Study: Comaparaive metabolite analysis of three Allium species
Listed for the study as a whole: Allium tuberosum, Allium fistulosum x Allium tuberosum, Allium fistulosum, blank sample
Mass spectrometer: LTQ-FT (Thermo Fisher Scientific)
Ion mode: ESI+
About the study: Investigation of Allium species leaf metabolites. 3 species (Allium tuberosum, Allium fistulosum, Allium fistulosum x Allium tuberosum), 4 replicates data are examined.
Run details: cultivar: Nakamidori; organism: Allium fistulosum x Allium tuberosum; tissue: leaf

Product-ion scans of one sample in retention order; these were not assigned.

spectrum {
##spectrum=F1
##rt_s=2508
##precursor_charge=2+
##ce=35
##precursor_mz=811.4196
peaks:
665.7604 <70>
666.5491 <67>
679.8156 <305>
680.5430 <235>
722.6439 <115>
736.5809 <999>
737.4640 <198>
788.1729 <173>
793.1551 <92>
801.7159 <54>
1065.4814 <67>
1164.5430 <164>
1165.5579 <84>
1221.6007 <67>
}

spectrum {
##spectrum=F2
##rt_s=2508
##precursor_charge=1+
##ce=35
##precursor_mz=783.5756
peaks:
502.4736 <990>
503.5177 <553>
515.5025 <152>
520.4083 <999>
521.5701 <495>
546.1339 <147>
562.2060 <152>
587.1501 <155>
591.3401 <222>
599.4587 <566>
664.2028 <258>
708.4135 <383>
736.9936 <534>
767.7400 <290>
}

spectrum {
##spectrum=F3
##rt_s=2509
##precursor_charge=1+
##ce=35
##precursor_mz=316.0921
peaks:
187.1316 <104>
207.8846 <119>
242.2264 <160>
253.2634 <128>
255.0762 <88>
259.2933 <115>
261.0360 <721>
270.0360 <167>
275.2279 <215>
279.1787 <260>
280.2430 <777>
287.9977 <250>
298.3722 <999>
308.3746 <149>
}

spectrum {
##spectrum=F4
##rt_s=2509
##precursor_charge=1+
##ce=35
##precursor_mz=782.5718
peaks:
502.3749 <999>
520.3428 <565>
522.6912 <128>
600.7445 <81>
615.3045 <80>
634.1340 <91>
707.2595 <77>
736.2197 <109>
737.9030 <74>
754.1511 <254>
763.3067 <113>
764.3945 <192>
766.7343 <140>
767.9957 <294>
}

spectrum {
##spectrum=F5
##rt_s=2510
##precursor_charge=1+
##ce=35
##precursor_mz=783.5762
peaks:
501.0202 <66>
502.4468 <999>
503.4385 <151>
520.2436 <499>
521.3303 <88>
599.7678 <166>
641.8813 <75>
646.4478 <65>
719.1264 <60>
723.5530 <76>
737.3830 <64>
748.6143 <134>
765.5605 <91>
770.4930 <90>
}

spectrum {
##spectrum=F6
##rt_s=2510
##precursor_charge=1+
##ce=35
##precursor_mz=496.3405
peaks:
184.1767 <372>
478.3305 <999>
}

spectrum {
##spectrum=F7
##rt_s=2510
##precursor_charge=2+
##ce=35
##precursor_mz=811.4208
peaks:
666.1107 <165>
680.0952 <537>
681.0416 <91>
722.5834 <152>
736.5432 <999>
737.5058 <236>
788.1368 <205>
789.0225 <63>
793.2632 <64>
801.7220 <82>
1065.5529 <78>
1164.5316 <170>
1165.5585 <115>
1221.5897 <78>
}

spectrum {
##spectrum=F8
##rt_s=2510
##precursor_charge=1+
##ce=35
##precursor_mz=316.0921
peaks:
185.8765 <50>
222.9738 <62>
224.2505 <110>
250.1967 <181>
261.0585 <308>
267.8646 <110>
274.8197 <117>
280.2066 <284>
286.0466 <87>
294.2191 <127>
297.2849 <378>
297.9884 <999>
301.3658 <60>
306.6929 <173>
}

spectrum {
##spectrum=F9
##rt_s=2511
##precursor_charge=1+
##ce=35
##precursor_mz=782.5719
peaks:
443.3680 <194>
497.9039 <173>
502.3875 <707>
520.5081 <999>
582.3799 <353>
599.6522 <181>
630.6132 <305>
649.9595 <269>
652.4720 <231>
731.8358 <203>
736.1089 <279>
759.4457 <285>
764.4107 <284>
766.9777 <172>
}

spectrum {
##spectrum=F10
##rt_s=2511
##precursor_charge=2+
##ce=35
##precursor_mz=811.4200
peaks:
666.4816 <75>
679.8494 <300>
680.5313 <266>
722.3985 <75>
723.0371 <62>
736.5632 <999>
737.4498 <184>
787.8514 <92>
788.7162 <129>
793.1177 <66>
1065.4681 <67>
1164.5059 <170>
1165.5746 <105>
1221.5090 <63>
}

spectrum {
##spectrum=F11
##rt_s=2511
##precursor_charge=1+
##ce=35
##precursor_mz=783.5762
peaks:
307.2501 <65>
340.9157 <94>
350.9025 <60>
502.3743 <999>
503.3619 <100>
508.2863 <88>
520.2912 <546>
521.4088 <213>
560.9943 <60>
701.2971 <119>
724.9417 <66>
759.9501 <83>
767.4892 <107>
769.0461 <136>
}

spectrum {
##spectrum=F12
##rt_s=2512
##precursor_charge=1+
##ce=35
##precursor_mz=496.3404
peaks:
184.0759 <385>
478.3383 <999>
}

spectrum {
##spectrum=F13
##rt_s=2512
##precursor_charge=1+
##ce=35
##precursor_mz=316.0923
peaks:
208.1583 <83>
215.8221 <71>
223.1710 <116>
250.2385 <116>
261.0420 <381>
270.0805 <174>
273.1539 <142>
280.3232 <269>
288.0078 <157>
293.1086 <91>
294.6943 <130>
298.2370 <999>
298.9945 <83>
308.3000 <150>
}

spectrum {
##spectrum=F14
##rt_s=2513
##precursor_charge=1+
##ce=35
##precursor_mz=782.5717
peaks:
479.3169 <150>
502.4037 <614>
520.2003 <999>
599.4971 <250>
606.6268 <143>
615.0580 <208>
622.6152 <144>
634.1404 <239>
676.4308 <232>
736.2719 <227>
753.8929 <168>
760.6824 <138>
764.5249 <264>
766.4062 <124>
}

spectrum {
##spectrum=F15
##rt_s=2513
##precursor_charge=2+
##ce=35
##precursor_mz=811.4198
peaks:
665.8095 <78>
666.5436 <56>
680.0715 <446>
681.0016 <99>
722.6350 <129>
736.5280 <999>
737.5148 <191>
788.0997 <186>
793.7263 <64>
801.6330 <65>
1065.5062 <71>
1164.4917 <150>
1165.5317 <109>
1221.5267 <67>
}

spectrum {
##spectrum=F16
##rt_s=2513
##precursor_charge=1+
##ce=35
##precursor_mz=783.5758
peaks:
322.9564 <82>
469.2360 <77>
502.3267 <999>
503.3965 <222>
515.9532 <89>
518.1184 <178>
520.3750 <615>
521.4730 <148>
559.4758 <81>
599.4891 <93>
634.9789 <87>
727.5145 <52>
737.7494 <153>
751.4960 <123>
}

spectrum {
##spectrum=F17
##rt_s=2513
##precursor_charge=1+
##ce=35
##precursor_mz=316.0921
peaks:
148.1218 <52>
177.1108 <48>
190.1508 <57>
199.0251 <56>
223.0987 <49>
244.2591 <79>
261.1495 <390>
271.9241 <52>
273.0024 <221>
274.9037 <427>
280.2956 <288>
288.2164 <105>
292.7384 <91>
298.2775 <999>
}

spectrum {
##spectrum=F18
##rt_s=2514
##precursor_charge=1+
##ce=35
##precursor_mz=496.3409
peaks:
184.1707 <400>
478.3747 <999>
}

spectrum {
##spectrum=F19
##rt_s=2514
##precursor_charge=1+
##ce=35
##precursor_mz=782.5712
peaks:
443.2663 <122>
502.4142 <999>
520.5295 <447>
539.4155 <108>
542.8757 <91>
546.1146 <110>
553.2224 <80>
554.6394 <110>
557.9175 <96>
621.6354 <92>
679.8643 <75>
736.2969 <284>
753.7035 <69>
768.3023 <106>
}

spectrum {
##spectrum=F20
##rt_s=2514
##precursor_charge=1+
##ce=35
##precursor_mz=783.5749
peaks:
443.1622 <125>
461.2103 <88>
467.2932 <97>
502.4119 <999>
520.3207 <528>
521.4526 <238>
539.2477 <102>
599.3179 <99>
637.8068 <104>
728.3428 <91>
736.8155 <83>
758.1813 <71>
765.5526 <98>
768.1796 <151>
}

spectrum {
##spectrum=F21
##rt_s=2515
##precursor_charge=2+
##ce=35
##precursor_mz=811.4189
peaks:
665.7736 <82>
680.0699 <478>
680.9933 <90>
722.6338 <122>
736.6001 <999>
737.4846 <211>
788.1147 <185>
789.0069 <52>
793.1826 <78>
801.6990 <49>
1065.5391 <84>
1164.5508 <158>
1165.4720 <95>
1221.5717 <56>
}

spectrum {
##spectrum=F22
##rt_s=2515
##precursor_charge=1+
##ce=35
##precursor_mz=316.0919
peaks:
119.1290 <63>
211.9884 <55>
250.0552 <51>
254.7629 <80>
260.9532 <528>
262.9291 <97>
270.2715 <90>
273.1664 <124>
275.0332 <128>
285.9849 <47>
293.0252 <58>
297.2958 <568>
298.1960 <999>
308.7576 <96>
}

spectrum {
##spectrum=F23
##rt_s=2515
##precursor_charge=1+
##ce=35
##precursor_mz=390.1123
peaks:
164.0138 <144>
165.1943 <101>
307.9977 <999>
344.0262 <160>
347.2357 <119>
349.1369 <188>
353.3156 <117>
371.3046 <145>
372.3139 <281>
375.0194 <204>
376.0974 <126>
381.1031 <174>
383.8131 <109>
386.9014 <144>
}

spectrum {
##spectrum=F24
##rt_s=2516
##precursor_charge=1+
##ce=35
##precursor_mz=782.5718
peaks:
433.8772 <121>
441.6913 <136>
449.1241 <114>
501.2896 <222>
502.3994 <999>
515.2162 <160>
520.2518 <590>
528.9178 <320>
599.3470 <278>
611.5073 <129>
733.7585 <474>
736.2630 <122>
754.2114 <369>
764.4230 <185>
}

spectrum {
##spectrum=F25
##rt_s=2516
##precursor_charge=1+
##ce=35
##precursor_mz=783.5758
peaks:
502.3373 <999>
503.3768 <166>
520.4437 <987>
521.3855 <304>
541.3104 <147>
572.5718 <249>
599.4719 <184>
620.2316 <296>
634.2898 <145>
635.0857 <427>
736.9396 <175>
756.9155 <150>
760.1396 <428>
765.3639 <175>
}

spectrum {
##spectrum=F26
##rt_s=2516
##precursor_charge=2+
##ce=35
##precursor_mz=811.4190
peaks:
666.0386 <134>
680.0867 <443>
680.9731 <92>
722.6846 <120>
736.5681 <999>
737.5076 <183>
788.1213 <187>
793.1470 <63>
794.0439 <53>
801.8631 <89>
1065.5009 <62>
1164.5670 <146>
1165.5583 <92>
1221.5984 <76>
}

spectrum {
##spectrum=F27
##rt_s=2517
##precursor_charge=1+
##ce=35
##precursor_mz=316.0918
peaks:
117.1205 <157>
230.9190 <182>
243.9013 <160>
260.1877 <154>
261.0740 <999>
270.1813 <404>
271.2195 <161>
273.0059 <642>
274.1512 <239>
275.1262 <329>
287.2056 <175>
288.0354 <321>
307.0605 <217>
308.7374 <182>
}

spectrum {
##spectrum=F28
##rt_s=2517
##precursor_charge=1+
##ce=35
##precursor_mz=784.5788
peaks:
486.8380 <168>
502.2719 <336>
503.3824 <324>
521.2258 <274>
528.1305 <165>
562.0141 <172>
597.4031 <204>
618.1022 <333>
643.3598 <418>
675.7072 <168>
738.1060 <349>
752.2077 <184>
766.2970 <999>
768.9014 <163>
}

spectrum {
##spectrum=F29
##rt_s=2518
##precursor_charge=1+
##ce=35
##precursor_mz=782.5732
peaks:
276.3322 <153>
501.9249 <284>
502.5829 <999>
520.4075 <953>
558.9408 <80>
599.8964 <159>
608.9060 <102>
617.0124 <70>
633.9999 <156>
720.3503 <94>
735.8528 <193>
754.0374 <147>
764.1280 <123>
765.4304 <115>
}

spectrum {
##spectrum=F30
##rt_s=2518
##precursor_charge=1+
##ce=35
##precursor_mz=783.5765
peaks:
500.9097 <122>
502.2780 <999>
503.3667 <216>
520.4832 <709>
521.3959 <96>
599.4147 <219>
620.0643 <305>
624.9530 <182>
637.3442 <123>
709.0716 <158>
717.6546 <155>
722.0724 <118>
737.1314 <223>
747.3435 <97>
}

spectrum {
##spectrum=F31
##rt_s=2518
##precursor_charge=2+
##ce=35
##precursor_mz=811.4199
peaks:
665.8110 <81>
666.5543 <101>
680.0950 <554>
681.0661 <83>
722.3594 <83>
723.0741 <72>
736.5823 <999>
737.5012 <224>
787.8445 <112>
788.4471 <100>
793.1868 <88>
1065.4775 <70>
1164.5300 <184>
1165.5392 <121>
}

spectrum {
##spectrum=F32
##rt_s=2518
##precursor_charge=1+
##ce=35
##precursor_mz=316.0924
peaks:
161.8941 <114>
190.0524 <169>
211.2420 <173>
244.2016 <185>
257.0873 <117>
261.0023 <864>
271.1998 <110>
271.8976 <128>
273.1677 <420>
274.1906 <282>
280.2844 <520>
283.0601 <260>
298.2921 <999>
300.8175 <135>
}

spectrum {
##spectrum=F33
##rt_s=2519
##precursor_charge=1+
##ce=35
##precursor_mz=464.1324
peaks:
193.1698 <352>
194.1769 <352>
195.0888 <471>
209.2425 <482>
269.1049 <271>
335.1243 <276>
383.0143 <801>
418.3558 <344>
421.2184 <336>
423.1472 <365>
445.3689 <598>
446.2946 <999>
447.5307 <262>
455.1172 <371>
}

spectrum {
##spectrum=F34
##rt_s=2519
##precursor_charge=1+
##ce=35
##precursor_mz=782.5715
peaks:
281.7933 <179>
502.4391 <999>
520.3593 <359>
544.6356 <195>
574.5848 <168>
599.3489 <221>
634.0921 <121>
641.9678 <242>
724.4560 <155>
736.1431 <269>
750.8950 <334>
764.1441 <148>
765.4665 <119>
767.1588 <211>
}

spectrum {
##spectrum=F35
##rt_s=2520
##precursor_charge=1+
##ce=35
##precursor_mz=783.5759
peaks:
424.9359 <79>
502.4196 <999>
503.4686 <242>
520.4423 <595>
521.2724 <227>
528.2052 <215>
561.1015 <78>
573.9440 <214>
599.7922 <137>
683.1416 <121>
737.2679 <115>
741.7958 <137>
747.2241 <134>
765.3480 <79>
}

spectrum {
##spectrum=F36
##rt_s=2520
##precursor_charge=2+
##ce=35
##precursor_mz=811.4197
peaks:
665.8533 <84>
666.5218 <70>
680.0987 <501>
680.9631 <106>
722.3745 <71>
723.0991 <72>
736.5941 <999>
737.4887 <199>
788.1866 <188>
793.2165 <79>
1065.5294 <84>
1164.5553 <165>
1165.5286 <112>
1221.5421 <68>
}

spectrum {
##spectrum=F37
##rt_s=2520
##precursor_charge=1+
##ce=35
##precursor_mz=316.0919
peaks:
173.0157 <104>
228.9802 <106>
244.1082 <71>
261.0014 <380>
262.0130 <71>
271.0684 <75>
273.2080 <398>
278.9310 <89>
280.2336 <419>
287.2958 <103>
294.0784 <233>
298.2857 <999>
307.7674 <68>
308.7636 <96>
}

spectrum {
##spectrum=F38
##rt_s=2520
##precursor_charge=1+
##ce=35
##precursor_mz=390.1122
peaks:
164.1615 <260>
165.1714 <381>
251.0857 <144>
262.2498 <150>
308.0208 <907>
334.0620 <372>
335.2116 <248>
344.3835 <161>
346.8881 <471>
348.8477 <865>
349.7836 <174>
371.3354 <999>
372.1721 <561>
374.8936 <261>
}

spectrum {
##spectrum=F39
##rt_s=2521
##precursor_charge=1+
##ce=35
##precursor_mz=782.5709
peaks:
265.0235 <109>
278.1420 <90>
427.4327 <99>
447.8848 <110>
502.4272 <999>
520.2768 <514>
547.9493 <119>
560.0939 <87>
634.0646 <86>
651.1461 <74>
693.1241 <115>
736.1337 <202>
764.2491 <104>
767.0915 <152>
}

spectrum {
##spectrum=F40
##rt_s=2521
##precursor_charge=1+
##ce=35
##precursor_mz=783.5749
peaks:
245.0365 <80>
502.3536 <999>
503.2507 <515>
520.3362 <888>
521.5106 <124>
570.6179 <151>
599.4871 <74>
600.6322 <121>
620.5837 <80>
736.9732 <145>
754.7226 <82>
765.2790 <141>
771.9021 <269>
772.5643 <86>
}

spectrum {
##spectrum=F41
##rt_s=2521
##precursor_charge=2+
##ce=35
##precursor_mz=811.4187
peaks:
666.0705 <114>
680.0692 <450>
681.0267 <92>
722.3837 <55>
723.1415 <79>
736.5733 <999>
737.4844 <180>
788.0944 <162>
793.2415 <92>
801.7558 <61>
1065.5369 <68>
1164.5228 <151>
1165.5232 <96>
1221.5112 <55>
}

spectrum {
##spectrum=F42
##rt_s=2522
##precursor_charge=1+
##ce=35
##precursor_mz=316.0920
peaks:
220.8765 <85>
242.2704 <169>
250.1948 <93>
258.2375 <71>
259.9971 <83>
260.9617 <333>
270.9089 <87>
272.7810 <397>
280.0879 <79>
288.2911 <134>
294.7252 <178>
298.2229 <999>
298.8714 <91>
308.2621 <69>
}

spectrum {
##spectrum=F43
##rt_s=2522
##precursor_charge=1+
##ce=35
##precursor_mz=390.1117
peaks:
164.1859 <222>
165.1989 <448>
166.0383 <218>
303.3778 <237>
308.0318 <999>
321.6671 <258>
344.2374 <202>
346.1854 <254>
347.2615 <307>
349.0512 <529>
371.3523 <631>
372.2598 <866>
374.6818 <329>
380.6725 <287>
}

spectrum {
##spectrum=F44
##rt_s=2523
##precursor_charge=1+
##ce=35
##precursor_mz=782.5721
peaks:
485.4994 <87>
502.4252 <999>
516.3683 <101>
520.2770 <505>
560.4683 <84>
568.7880 <156>
630.8435 <67>
677.1102 <105>
677.9125 <95>
735.8990 <150>
754.0945 <162>
755.2214 <94>
758.6652 <190>
767.2244 <207>
}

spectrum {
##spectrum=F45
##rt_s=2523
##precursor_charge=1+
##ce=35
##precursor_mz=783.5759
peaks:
443.4479 <49>
444.2373 <85>
502.3998 <999>
503.3579 <103>
520.4099 <606>
521.4774 <158>
562.1526 <57>
599.5475 <191>
634.9951 <103>
642.6838 <68>
643.3281 <88>
717.2045 <61>
764.8354 <191>
767.2990 <82>
}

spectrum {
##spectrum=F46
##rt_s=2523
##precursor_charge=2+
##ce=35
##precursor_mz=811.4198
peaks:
666.0947 <215>
680.0742 <965>
680.9944 <168>
722.6709 <193>
736.3860 <962>
737.0496 <999>
788.1547 <351>
793.1893 <103>
801.9995 <92>
1065.4695 <108>
1164.4724 <270>
1165.5767 <212>
1221.6045 <126>
1222.5823 <94>
}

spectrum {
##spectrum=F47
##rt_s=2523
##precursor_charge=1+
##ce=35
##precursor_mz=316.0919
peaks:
109.1086 <76>
113.1008 <69>
190.1329 <69>
203.0363 <75>
242.3027 <300>
259.2793 <99>
261.0352 <779>
273.0501 <407>
274.8831 <143>
280.3408 <410>
287.1248 <129>
298.2454 <999>
298.9956 <106>
306.7619 <96>
}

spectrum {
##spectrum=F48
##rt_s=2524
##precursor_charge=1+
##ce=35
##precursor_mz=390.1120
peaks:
163.9958 <252>
165.0384 <331>
178.0034 <178>
264.1969 <143>
283.8255 <127>
307.7877 <999>
319.1838 <142>
332.1664 <135>
347.3767 <158>
348.9393 <387>
371.2423 <437>
372.1592 <415>
374.8965 <223>
376.0470 <129>
}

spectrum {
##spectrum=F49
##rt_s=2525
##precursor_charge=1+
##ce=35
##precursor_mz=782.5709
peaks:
446.9080 <180>
500.1785 <37>
502.3320 <999>
520.3990 <128>
584.4654 <90>
599.5976 <49>
689.9803 <149>
721.1085 <61>
722.6830 <39>
735.9589 <212>
737.1500 <64>
755.0671 <90>
763.3229 <66>
767.1619 <48>
}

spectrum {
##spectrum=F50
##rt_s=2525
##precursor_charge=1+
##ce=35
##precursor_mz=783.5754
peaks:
452.3365 <42>
502.3682 <999>
503.4650 <257>
520.4135 <907>
521.3248 <134>
553.6649 <125>
560.8352 <156>
599.4365 <56>
642.4012 <52>
708.3360 <69>
737.5273 <81>
747.1745 <81>
764.8351 <149>
767.8744 <49>
}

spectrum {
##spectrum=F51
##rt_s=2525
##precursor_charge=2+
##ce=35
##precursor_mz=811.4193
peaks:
665.8475 <73>
666.6369 <61>
679.7711 <312>
680.3817 <220>
681.0159 <91>
722.5591 <133>
736.5580 <999>
737.4875 <209>
788.1799 <160>
793.2375 <73>
801.6793 <65>
1065.4764 <75>
1164.5869 <172>
1165.5630 <105>
}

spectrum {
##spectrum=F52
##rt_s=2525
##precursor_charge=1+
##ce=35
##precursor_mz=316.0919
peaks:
119.9295 <58>
245.2534 <131>
250.2856 <84>
252.2933 <53>
258.9644 <55>
261.0699 <327>
262.3254 <75>
268.1456 <67>
270.3123 <52>
272.9658 <78>
279.2042 <109>
280.1644 <61>
297.3525 <999>
298.2476 <426>
}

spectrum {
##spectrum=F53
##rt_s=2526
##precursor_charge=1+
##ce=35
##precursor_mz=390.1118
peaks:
164.1947 <354>
165.0297 <336>
251.1024 <199>
308.2039 <999>
322.1684 <285>
343.7032 <167>
344.3641 <286>
348.9807 <539>
361.8683 <160>
363.0898 <234>
372.2431 <429>
375.9559 <240>
380.7123 <284>
381.3843 <234>
}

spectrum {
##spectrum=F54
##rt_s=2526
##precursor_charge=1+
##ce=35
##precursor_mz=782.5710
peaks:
235.1532 <194>
363.3238 <433>
441.2502 <158>
502.3405 <999>
503.3796 <223>
520.3558 <366>
539.3312 <171>
563.6861 <161>
599.5939 <389>
620.7089 <344>
710.0653 <175>
722.3461 <592>
723.7961 <191>
764.0728 <762>
}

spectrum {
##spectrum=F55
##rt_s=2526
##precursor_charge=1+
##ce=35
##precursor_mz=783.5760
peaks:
297.1565 <64>
477.1341 <317>
502.4149 <999>
503.2745 <428>
519.3925 <121>
520.3946 <558>
521.3955 <249>
560.2864 <114>
579.5153 <264>
590.6602 <84>
599.6817 <182>
642.7318 <64>
756.4830 <95>
764.2537 <59>
}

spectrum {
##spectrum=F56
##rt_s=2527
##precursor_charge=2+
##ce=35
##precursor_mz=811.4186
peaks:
665.7787 <64>
666.5458 <92>
680.0740 <499>
681.0208 <114>
722.6434 <150>
727.6436 <51>
736.5613 <999>
737.4678 <186>
788.1586 <209>
793.3104 <85>
1065.4834 <71>
1164.5685 <161>
1165.5377 <105>
1221.5361 <73>
}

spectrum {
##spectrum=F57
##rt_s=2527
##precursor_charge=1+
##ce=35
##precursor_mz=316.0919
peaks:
218.1232 <196>
250.2127 <272>
257.0915 <245>
258.1331 <440>
260.9588 <641>
262.8361 <386>
273.1424 <799>
280.2549 <999>
281.2426 <196>
286.8646 <172>
288.2536 <619>
301.0941 <286>
307.3342 <501>
308.3764 <281>
}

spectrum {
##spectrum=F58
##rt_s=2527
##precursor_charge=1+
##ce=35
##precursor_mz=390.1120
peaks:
118.9978 <95>
153.1717 <126>
165.1258 <167>
259.1154 <82>
272.9075 <80>
307.8043 <999>
322.0955 <148>
333.9994 <105>
336.3218 <139>
361.6877 <108>
362.7444 <85>
367.0802 <170>
376.0954 <93>
380.6757 <351>
}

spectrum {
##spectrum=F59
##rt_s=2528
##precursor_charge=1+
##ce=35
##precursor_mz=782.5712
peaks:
269.2827 <72>
502.3861 <999>
520.2562 <494>
559.8928 <127>
602.2844 <67>
626.8817 <49>
633.1871 <63>
634.2874 <72>
651.8833 <49>
736.6190 <96>
741.4840 <85>
763.2468 <93>
764.3865 <128>
772.4974 <70>
}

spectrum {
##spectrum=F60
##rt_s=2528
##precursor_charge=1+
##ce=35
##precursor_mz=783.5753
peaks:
258.3048 <62>
442.9630 <59>
485.0733 <73>
487.2746 <104>
502.3703 <999>
503.4271 <281>
520.3995 <510>
521.5332 <146>
608.4564 <42>
652.2322 <45>
671.4861 <89>
689.1306 <97>
727.8741 <44>
736.9958 <50>
}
